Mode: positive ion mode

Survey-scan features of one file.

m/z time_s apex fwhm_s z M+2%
139.988 642 2.9e1 6 - -
367.152 642 2.1e1 6 - -
154.987 642 1.9e1 3 - -
126.963 642 7.1e0 6 - -
354.282 643 2.9e1 8 - -
731.300 643 2.1e1 7 - -
114.963 643 6.1e0 6 - -
137.968 643 3.0e0 3 - -
112.520 644 2.0e1 7 - -
730.279 644 3.2e1 9 - -
699.350 644 2.8e1 6 - -
158.004 644 1.3e1 8 - -
101.016 644 4.1e0 7 - -
304.311 645 1.3e1 4 - -
101.072 645 1.0e1 4 - -
366.153 646 1.1e1 6 - -
243.217 646 6.1e0 7 - -
102.035 646 5.1e0 3 - -
127.969 646 3.0e0 2 - -
111.675 646 3.0e0 5 - -
520.337 646 1.5e1 5 - -
113.017 646 1.5e1 10 - -
577.282 647 2.3e1 6 - -
112.517 647 1.5e1 4 - -
695.403 647 1.7e1 3 - -
595.282 648 1.7e1 4 - -
351.152 648 5.1e0 6 - -
157.999 649 1.5e1 11 - -
520.268 649 1.6e1 4 - -
142.989 650 6.1e0 5 - -
100.962 650 3.0e0 4 - -
287.887 650 3.0e0 6 - -
138.973 651 6.1e0 9 - -
112.980 651 5.2e0 5 - -
111.887 651 3.0e0 5 - -
101.508 651 1.0e1 3 - -
458.250 651 3.0e0 5 - -
128.953 652 3.5e1 18 - -
117.963 652 1.0e1 3 - -
130.008 652 7.1e0 4 - -
182.974 652 1.5e1 4 - -
331.133 652 1.0e1 6 - -
154.990 653 1.8e1 4 - -
153.984 653 7.4e0 4 - -
184.986 654 3.3e1 9 - -
169.981 654 1.2e1 5 - -
223.992 654 9.1e0 5 - -
112.518 654 1.7e1 6 - -
140.963 654 1.1e1 4 - -
112.120 654 3.0e0 3 - -
140.996 655 1.8e1 7 - -
126.966 655 8.1e0 4 - -
307.181 655 3.0e0 4 - -
114.971 655 9.1e0 4 - -
143.956 656 1.5e1 6 - -
130.003 656 6.1e0 4 - -
125.969 656 6.1e0 7 - -
154.997 657 1.4e1 3 - -
111.986 657 1.4e1 12 - -
171.989 657 1.1e1 9 - -
102.126 657 4.1e0 11 - -
341.909 657 3.0e0 4 - -
487.251 659 3.1e1 5 - -
111.519 659 2.7e1 14 - -
110.521 659 6.1e0 5 - -
142.985 660 7.9e0 5 - -
117.963 660 7.1e0 6 - -
155.990 660 4.1e0 4 - -
128.951 661 3.4e1 3 - -
559.178 661 1.3e1 4 - -
100.013 661 1.0e1 6 - -
562.167 661 3.0e0 4 - -
126.965 661 4.1e0 5 - -
157.084 661 3.0e0 5 - -
204.972 661 3.0e0 3 - -
158.006 662 1.3e1 3 - -
258.888 662 7.2e0 5 - -
149.026 662 7.1e0 4 - -
149.955 662 7.1e0 2 - -
176.971 662 5.1e0 4 - -
561.160 662 9.1e0 3 - -
156.961 662 9.1e0 5 - -
102.128 662 6.1e0 6 - -
130.969 663 3.9e1 28 - -
334.246 663 2.7e1 11 - -
100.016 663 1.3e1 3 - -
144.984 663 7.1e0 6 - -
114.081 663 5.1e0 4 - -
114.016 663 4.1e0 6 - -
113.018 664 1.4e1 4 - -
243.892 664 6.1e0 4 - -
139.994 664 2.7e1 5 - -
241.890 664 1.8e1 4 - -
184.988 665 3.0e1 8 - -
159.969 665 1.2e1 5 - -
101.069 666 1.0e1 6 - -
351.166 666 4.1e0 3 - -
336.269 666 3.0e0 4 - -
522.344 666 2.9e1 5 - -
115.964 666 2.3e1 22 - -
